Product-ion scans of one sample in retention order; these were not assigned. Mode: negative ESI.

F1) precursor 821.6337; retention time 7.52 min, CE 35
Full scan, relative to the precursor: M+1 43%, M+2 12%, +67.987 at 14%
major [over 30%] at m/z 518.466 536.477 775.628.
moderate [5 to 30%] at m/z 186.123 425.274 566.486.
minor [up to 5%] at m/z 130.086 168.113 366.371 435.392.

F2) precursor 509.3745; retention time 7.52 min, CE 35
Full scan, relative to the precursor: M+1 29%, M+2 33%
major [over 30%] at m/z 174.955 304.912.
moderate [5 to 30%] at m/z 191.167 213.865 216.209 309.022 346.275 387.346.

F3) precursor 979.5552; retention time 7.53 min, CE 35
major [over 30%] at m/z 98.072 103.920 188.867 437.248.

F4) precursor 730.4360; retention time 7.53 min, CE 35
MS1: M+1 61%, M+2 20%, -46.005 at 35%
major [over 30%] at m/z 463.290 553.341 595.388 685.438.
moderate [5 to 30%] at m/z 100.934 158.975 448.279 462.288 530.617 552.337 555.318 594.386.
minor [up to 5%] at m/z 287.102 375.242.

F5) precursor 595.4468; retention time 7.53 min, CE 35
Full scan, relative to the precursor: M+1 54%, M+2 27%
major [over 30%] at m/z 147.313 173.406.
moderate [5 to 30%] at m/z 80.866 97.530 147.284 147.294 147.304 147.322 147.332 147.341 249.376 329.860 390.831 549.489.

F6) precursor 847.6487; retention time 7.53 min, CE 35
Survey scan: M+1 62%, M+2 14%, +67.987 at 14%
major [over 30%] at m/z 544.482 801.644.
moderate [5 to 30%] at m/z 130.086 168.113 562.492 592.503.
minor [up to 5%] at m/z 186.124 425.275 461.406.

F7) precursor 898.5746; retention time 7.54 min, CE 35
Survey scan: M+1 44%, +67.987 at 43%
major [over 30%] at m/z 112.985 119.026 128.005 197.150 339.978 453.124.
moderate [5 to 30%] at m/z 94.002 94.035.

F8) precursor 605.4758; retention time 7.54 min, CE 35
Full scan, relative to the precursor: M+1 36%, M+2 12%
major [over 30%] at m/z 100.933 115.920 158.974 559.470 605.477.
moderate [5 to 30%] at m/z 123.120 150.835 186.836 290.138 308.267 401.924 565.178.

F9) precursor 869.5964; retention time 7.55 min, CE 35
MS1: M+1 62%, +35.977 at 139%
major [over 30%] at m/z 109.914 112.985 149.193 202.126 429.237.

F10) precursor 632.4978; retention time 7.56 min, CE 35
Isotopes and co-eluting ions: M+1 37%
major [over 30%] at m/z 586.493 632.498.
moderate [5 to 30%] at m/z 93.017 136.992 159.059 233.257 247.731 270.897 302.729 397.203 419.133.

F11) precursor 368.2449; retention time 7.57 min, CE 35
major [over 30%] at m/z 224.076 296.097 324.092.
moderate [5 to 30%] at m/z 61.944 199.044 257.249 280.713 316.862.

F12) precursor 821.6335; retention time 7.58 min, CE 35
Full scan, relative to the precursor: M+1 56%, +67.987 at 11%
major [over 30%] at m/z 775.627.
moderate [5 to 30%] at m/z 366.371 518.467 536.476 566.486.
minor [up to 5%] at m/z 130.087 168.113 186.123 425.276 435.393.

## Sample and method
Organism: Homo sapiens
Acquired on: Obitrap ID-X Tribrid
Decomposition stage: Skeletonised
Clinical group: deceased body donor
Material: tibial bone
Time: 834 days post-mortem
Method: HILIC, negative ESI, metabolomics
Dataset: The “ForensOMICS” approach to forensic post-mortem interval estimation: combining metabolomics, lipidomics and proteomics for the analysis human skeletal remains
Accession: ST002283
